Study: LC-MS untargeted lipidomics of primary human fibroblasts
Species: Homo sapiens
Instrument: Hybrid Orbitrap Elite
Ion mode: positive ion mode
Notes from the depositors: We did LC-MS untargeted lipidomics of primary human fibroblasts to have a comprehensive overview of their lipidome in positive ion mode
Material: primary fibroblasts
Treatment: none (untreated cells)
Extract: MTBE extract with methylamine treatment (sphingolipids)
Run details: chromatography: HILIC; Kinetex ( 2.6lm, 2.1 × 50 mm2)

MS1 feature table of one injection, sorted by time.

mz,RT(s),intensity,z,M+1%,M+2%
259.152,345,5.0e3,-,-,-
297.114,345,4.7e3,-,-,-
259.098,345,4.7e3,-,-,-
542.404,345,4.1e3,-,-,-
211.133,345,3.0e3,-,-,-
638.608,346,1.3e4,-,-,-
341.924,346,7.5e3,-,-,-
773.653,346,6.5e3,-,-,-
225.149,346,4.3e3,-,-,-
344.035,346,4.3e3,-,-,-
296.258,347,9.3e3,-,-,-
213.123,347,4.3e3,-,-,-
298.274,347,3.9e3,-,-,-
259.190,347,3.8e3,-,-,-
256.300,348,1.2e4,-,-,-
271.227,348,3.5e3,-,-,-
759.637,348,1.4e4,1,64,-
222.113,348,6.6e3,-,-,-
294.264,348,4.1e3,-,-,-
390.212,348,3.6e3,-,-,-
271.917,349,7.5e3,-,-,-
407.206,349,6.8e3,-,-,-
262.253,349,6.0e3,-,-,-
279.232,349,6.0e3,-,-,-
644.494,349,5.3e3,-,-,-
215.080,349,5.1e3,-,-,-
299.222,349,5.1e3,-,-,-
249.170,349,4.8e3,-,-,-
414.321,349,4.6e3,-,-,-
310.231,349,3.8e3,-,-,-
570.457,350,3.7e3,-,-,-
289.274,351,1.0e4,-,-,-
313.237,351,7.3e3,-,-,-
325.221,351,5.1e3,-,-,-
438.379,351,5.1e3,-,-,-
907.259,351,4.8e3,-,-,-
324.275,351,3.5e3,-,-,-
556.442,352,5.9e3,-,-,-
400.097,352,5.4e3,-,-,-
313.127,352,4.9e3,-,-,-
636.592,352,4.9e3,-,-,-
472.326,352,4.5e3,-,-,-
312.238,352,4.4e3,-,-,-
352.306,352,4.3e3,-,-,-
309.937,353,1.3e4,-,-,-
369.125,353,7.7e3,-,-,-
223.154,353,6.9e3,-,-,-
442.352,353,6.3e3,-,-,-
374.290,353,5.7e3,-,-,-
664.623,353,4.9e3,-,-,-
476.306,353,4.7e3,-,-,-
422.290,353,1.2e4,-,-,-
416.232,353,1.0e4,-,-,-
285.096,353,7.8e3,-,-,-
440.358,353,7.2e3,-,-,-
407.056,353,5.6e3,-,-,-
416.301,353,5.3e3,-,-,-
400.306,353,5.1e3,-,-,-
1146.334,353,4.5e3,-,-,-
399.322,353,3.6e3,-,-,-
209.154,353,2.4e3,-,-,-
729.590,354,1.1e4,-,-,-
396.314,354,8.2e3,-,-,-
478.389,354,8.2e3,-,-,-
533.340,354,5.9e3,-,-,-
327.253,354,5.1e3,-,-,-
268.139,354,4.4e3,-,-,-
401.381,354,3.9e3,-,-,-
389.269,355,5.7e3,-,-,-
472.363,355,4.7e3,-,-,-
514.373,355,4.7e3,-,-,-
324.202,355,4.2e3,-,-,-
221.074,355,4.1e3,-,-,-
319.266,355,3.5e3,-,-,-
611.184,356,7.3e3,-,-,-
444.332,356,5.9e3,-,-,-
326.378,356,5.9e3,-,-,-
252.997,356,5.3e3,-,-,-
301.060,356,4.0e3,-,-,-
430.316,357,7.2e3,-,-,-
400.350,357,5.9e3,-,-,-
396.332,357,3.9e3,-,-,-
302.233,357,2.9e3,-,-,-
533.842,357,7.5e3,-,-,-
584.415,357,4.2e3,-,-,-
416.337,357,3.6e3,-,-,-
337.212,358,6.9e3,-,-,-
679.417,358,6.4e3,-,-,-
358.295,358,5.8e3,-,-,-
737.546,358,5.6e3,-,-,-
250.954,358,4.9e3,-,-,-
452.394,358,3.8e3,-,-,-
437.345,359,5.5e3,-,-,-
308.280,359,5.3e3,-,-,-
686.201,359,5.1e3,-,-,-
253.216,359,4.6e3,-,-,-
241.180,360,7.0e3,-,-,-
368.243,360,4.7e3,-,-,-
542.368,360,4.4e3,-,-,-
400.342,360,4.3e3,-,-,-
249.170,360,3.6e3,-,-,-
725.557,361,1.4e4,1,64,-
336.311,361,9.5e3,-,-,-
269.211,361,7.2e3,-,-,-
212.939,361,5.4e3,-,-,-
346.032,361,5.3e3,-,-,-
266.196,362,4.1e3,-,-,-
492.404,362,9.0e3,-,-,-
458.347,362,6.9e3,-,-,-
400.071,362,6.2e3,-,-,-
251.201,362,5.8e3,-,-,-
514.374,362,5.5e3,-,-,-
398.363,362,4.2e3,-,-,-
325.220,362,3.9e3,-,-,-
277.910,362,3.9e3,-,-,-
308.243,362,3.3e3,-,-,-
354.285,363,7.8e3,-,-,-
359.204,363,6.5e3,-,-,-
363.172,363,5.6e3,-,-,-
456.368,363,4.6e3,-,-,-
227.164,363,4.5e3,-,-,-
254.196,363,3.4e3,-,-,-
233.065,364,7.6e3,-,-,-
413.337,364,5.3e3,-,-,-
666.639,365,9.6e3,-,-,-
215.080,365,7.1e3,-,-,-
235.000,365,6.2e3,-,-,-
306.134,365,5.3e3,-,-,-
681.483,365,5.3e3,-,-,-
244.191,365,5.0e3,-,-,-
250.217,365,4.5e3,-,-,-
393.291,366,6.5e3,-,-,-
511.374,366,6.0e3,-,-,-
329.193,366,5.7e3,-,-,-
363.293,367,1.1e4,-,-,-
230.175,367,3.0e3,-,-,-
424.363,367,8.2e3,-,-,-
235.154,367,6.6e3,-,-,-
384.296,367,6.6e3,-,-,-
290.916,367,6.2e3,-,-,-
244.206,367,4.6e3,-,-,-
235.169,367,4.0e3,-,-,-
331.169,367,3.8e3,-,-,-
463.316,368,5.5e3,-,-,-
340.212,368,4.5e3,-,-,-
255.232,368,3.7e3,-,-,-
308.280,369,7.8e3,-,-,-
252.189,369,7.1e3,-,-,-
430.316,369,4.6e3,-,-,-
314.916,369,4.1e3,-,-,-
537.535,369,4.1e3,-,-,-
401.066,370,1.4e4,-,-,-
277.201,370,8.2e3,-,-,-
416.232,370,7.5e3,-,-,-
285.096,370,7.1e3,-,-,-
228.269,370,5.9e3,-,-,-
298.274,370,5.1e3,-,-,-
405.225,370,4.2e3,-,-,-
231.067,371,1.5e4,-,-,-
373.220,371,1.3e4,-,-,-
338.150,371,1.3e4,-,-,-
498.379,371,7.5e3,-,-,-
408.245,371,6.8e3,-,-,-
380.337,371,6.1e3,-,-,-
303.178,371,5.6e3,-,-,-
360.170,371,5.3e3,-,-,-
269.211,371,5.2e3,-,-,-
284.207,371,4.8e3,-,-,-
330.264,371,4.0e3,-,-,-
272.186,371,8.3e3,-,-,-
296.207,371,7.6e3,-,-,-
312.166,371,7.1e3,-,-,-
300.202,371,5.9e3,-,-,-
289.085,371,5.5e3,-,-,-
664.623,371,5.5e3,-,-,-
325.220,371,5.5e3,-,-,-
358.295,371,5.0e3,-,-,-
253.180,371,4.7e3,-,-,-
227.175,371,4.4e3,-,-,-
476.306,372,6.7e3,-,-,-
482.405,372,6.0e3,-,-,-
352.306,372,4.8e3,-,-,-
209.154,372,3.6e3,-,-,-
364.342,373,6.6e3,-,-,-
268.212,373,6.3e3,-,-,-
262.074,373,5.7e3,-,-,-
393.291,373,5.4e3,-,-,-
470.384,373,4.2e3,-,-,-
556.384,373,3.7e3,-,-,-
255.159,374,8.6e3,-,-,-
326.378,374,6.3e3,-,-,-
353.252,374,5.3e3,-,-,-
268.139,374,4.9e3,-,-,-
332.331,374,4.7e3,-,-,-
610.576,375,8.5e3,-,-,-
555.353,375,8.3e3,-,-,-
369.125,375,7.9e3,-,-,-
477.368,375,7.1e3,-,-,-
225.196,375,6.6e3,-,-,-
291.253,375,5.1e3,-,-,-
295.154,375,4.2e3,-,-,-
222.113,375,4.0e3,-,-,-
465.376,376,6.6e3,-,-,-
210.134,376,5.2e3,-,-,-
413.362,376,5.0e3,-,-,-
600.468,376,4.9e3,-,-,-
206.243,376,1.2e4,-,-,-
432.280,376,6.1e3,-,-,-
250.217,376,5.8e3,-,-,-
286.921,376,5.3e3,-,-,-
528.390,376,4.7e3,-,-,-
211.133,376,4.3e3,-,-,-
400.072,377,7.6e3,-,-,-
223.989,377,6.7e3,-,-,-
441.332,377,5.7e3,-,-,-
664.623,377,5.2e3,-,-,-
285.096,378,7.6e3,-,-,-
313.237,378,5.8e3,-,-,-
279.232,378,5.6e3,-,-,-
760.219,378,5.0e3,-,-,-
346.032,378,4.4e3,-,-,-
636.592,378,4.2e3,-,-,-
537.165,378,3.9e3,-,-,-
409.249,378,3.6e3,-,-,-
385.061,380,8.7e3,-,-,-
444.332,380,5.3e3,-,-,-
204.123,380,4.1e3,-,-,-
315.178,381,5.6e3,-,-,-
414.322,381,5.0e3,-,-,-
332.213,381,4.3e3,-,-,-
401.066,381,1.0e4,-,-,-
384.347,381,4.8e3,-,-,-
269.211,382,6.5e3,-,-,-
330.264,382,5.8e3,-,-,-
209.201,382,5.5e3,-,-,-
282.279,382,4.5e3,-,-,-
486.379,382,4.4e3,-,-,-
496.421,382,3.5e3,-,-,-
980.278,383,6.5e3,-,-,-
261.131,383,3.7e3,-,-,-
387.058,384,7.1e3,-,-,-
209.139,384,6.5e3,-,-,-
378.358,384,5.8e3,-,-,-
282.191,384,4.2e3,-,-,-
237.185,384,4.2e3,-,-,-
308.280,384,3.8e3,-,-,-
331.169,384,3.7e3,-,-,-
400.097,385,5.4e3,-,-,-
298.274,385,4.4e3,-,-,-
238.202,385,4.4e3,-,-,-
611.184,385,6.3e3,-,-,-
356.192,385,6.0e3,-,-,-
284.207,385,4.8e3,-,-,-
416.301,385,4.8e3,-,-,-
324.202,385,4.1e3,-,-,-
202.144,385,3.7e3,-,-,-
227.128,385,3.6e3,-,-,-
494.360,386,1.3e4,-,-,-
262.253,386,5.2e3,-,-,-
255.196,386,4.8e3,-,-,-
430.316,386,4.8e3,-,-,-
430.389,386,4.5e3,-,-,-
279.232,386,4.2e3,-,-,-
513.836,386,4.2e3,-,-,-
295.227,386,3.9e3,-,-,-
312.920,387,9.0e3,-,-,-
213.149,387,5.5e3,-,-,-
400.342,387,4.4e3,-,-,-
338.254,387,4.1e3,-,-,-
406.267,387,3.5e3,-,-,-
540.447,388,4.7e3,-,-,-
639.611,389,8.5e3,-,-,-
224.186,389,5.8e3,-,-,-
223.988,389,4.2e3,-,-,-
269.248,389,3.7e3,-,-,-
237.170,390,1.2e4,-,-,-
280.163,390,9.7e3,-,-,-
577.366,390,8.3e3,-,-,-
424.363,390,5.3e3,-,-,-
254.196,390,5.2e3,-,-,-
289.085,390,4.5e3,-,-,-
234.134,390,4.4e3,-,-,-
834.238,390,7.9e3,-,-,-
686.200,390,7.6e3,-,-,-
366.264,390,6.8e3,-,-,-
304.300,390,6.2e3,-,-,-
681.483,390,5.4e3,-,-,-
438.379,390,5.2e3,-,-,-
383.279,390,4.9e3,-,-,-
360.170,390,4.8e3,-,-,-
259.098,390,4.5e3,-,-,-
484.384,390,4.2e3,-,-,-
665.627,390,3.8e3,-,-,-
364.306,390,3.7e3,-,-,-
328.197,390,3.6e3,-,-,-
302.233,390,3.5e3,-,-,-
351.238,390,3.1e3,-,-,-
388.254,391,7.8e3,-,-,-
271.917,391,5.7e3,-,-,-
283.175,391,5.3e3,-,-,-
907.259,391,5.1e3,-,-,-
500.358,391,5.0e3,-,-,-
238.201,391,4.1e3,-,-,-
384.347,391,3.9e3,-,-,-
235.000,392,7.0e3,-,-,-
372.311,392,6.3e3,-,-,-
290.916,392,6.0e3,-,-,-
286.238,392,4.5e3,-,-,-
406.202,393,1.7e4,-,-,-
442.352,393,7.6e3,-,-,-
374.290,393,5.5e3,-,-,-
324.275,393,4.6e3,-,-,-
308.280,393,3.6e3,-,-,-
221.074,393,3.6e3,-,-,-
389.345,394,4.3e3,-,-,-
218.071,394,4.1e3,-,-,-
400.378,394,1.0e4,-,-,-
427.378,394,6.5e3,-,-,-
295.227,394,5.3e3,-,-,-
386.326,394,5.2e3,-,-,-
400.350,394,4.4e3,-,-,-
368.243,394,3.9e3,-,-,-
276.269,394,3.8e3,-,-,-
206.847,394,2.4e3,-,-,-
212.118,395,8.1e3,-,-,-
407.206,395,7.0e3,-,-,-
244.206,395,6.9e3,-,-,-
328.285,395,4.9e3,-,-,-
353.252,395,4.2e3,-,-,-
528.389,395,3.7e3,-,-,-
322.259,396,8.0e3,-,-,-
295.088,396,5.9e3,-,-,-
252.217,396,4.4e3,-,-,-
613.554,396,4.2e3,-,-,-
213.160,396,4.0e3,-,-,-
253.180,396,3.8e3,-,-,-
267.196,396,3.7e3,-,-,-
402.094,397,7.6e3,-,-,-
386.082,397,7.2e3,-,-,-
300.897,397,6.9e3,-,-,-
344.228,397,6.5e3,-,-,-
228.232,397,6.2e3,-,-,-
259.152,397,5.8e3,-,-,-
667.642,397,5.2e3,-,-,-
363.253,397,5.0e3,-,-,-
470.384,397,4.6e3,-,-,-
424.363,398,7.6e3,-,-,-
289.085,398,5.7e3,-,-,-
268.139,398,5.7e3,-,-,-
387.058,398,5.7e3,-,-,-
430.353,398,5.6e3,-,-,-
299.889,399,6.8e3,-,-,-
400.097,399,6.6e3,-,-,-
248.238,399,6.4e3,-,-,-
416.301,399,4.9e3,-,-,-
238.217,399,4.2e3,-,-,-
384.296,399,8.8e3,-,-,-
304.300,399,6.8e3,-,-,-
466.329,399,6.2e3,-,-,-
566.454,399,5.7e3,-,-,-
284.331,399,4.5e3,-,-,-
482.405,400,5.6e3,-,-,-
455.348,400,4.9e3,-,-,-
393.291,400,4.5e3,-,-,-
368.425,400,3.9e3,-,-,-
266.233,400,3.7e3,-,-,-
288.956,401,3.9e3,-,-,-
210.134,402,5.5e3,-,-,-
486.379,402,4.5e3,-,-,-
277.144,402,4.5e3,-,-,-
279.180,403,7.9e3,-,-,-
907.260,403,5.7e3,-,-,-
209.139,403,5.1e3,-,-,-
310.259,403,4.9e3,-,-,-
233.175,403,4.1e3,-,-,-
556.442,404,7.2e3,-,-,-
209.201,404,6.0e3,-,-,-
287.077,404,8.2e3,-,-,-
223.989,404,5.7e3,-,-,-
374.290,404,5.3e3,-,-,-
250.217,404,4.8e3,-,-,-
202.180,404,4.0e3,-,-,-
228.269,405,6.9e3,-,-,-
407.055,405,6.3e3,-,-,-
338.150,406,1.8e4,-,-,-
326.378,406,7.3e3,-,-,-
306.135,406,6.3e3,-,-,-
309.063,406,6.2e3,-,-,-
313.127,406,4.8e3,-,-,-
256.176,406,4.1e3,-,-,-
324.238,407,9.9e3,-,-,-
312.920,407,7.8e3,-,-,-
332.999,407,7.2e3,-,-,-
363.172,407,6.4e3,-,-,-
282.228,407,5.6e3,-,-,-
367.269,407,4.9e3,-,-,-
217.107,408,1.4e4,-,-,-
235.154,408,7.3e3,-,-,-
261.131,408,5.3e3,-,-,-
360.362,408,4.3e3,-,-,-
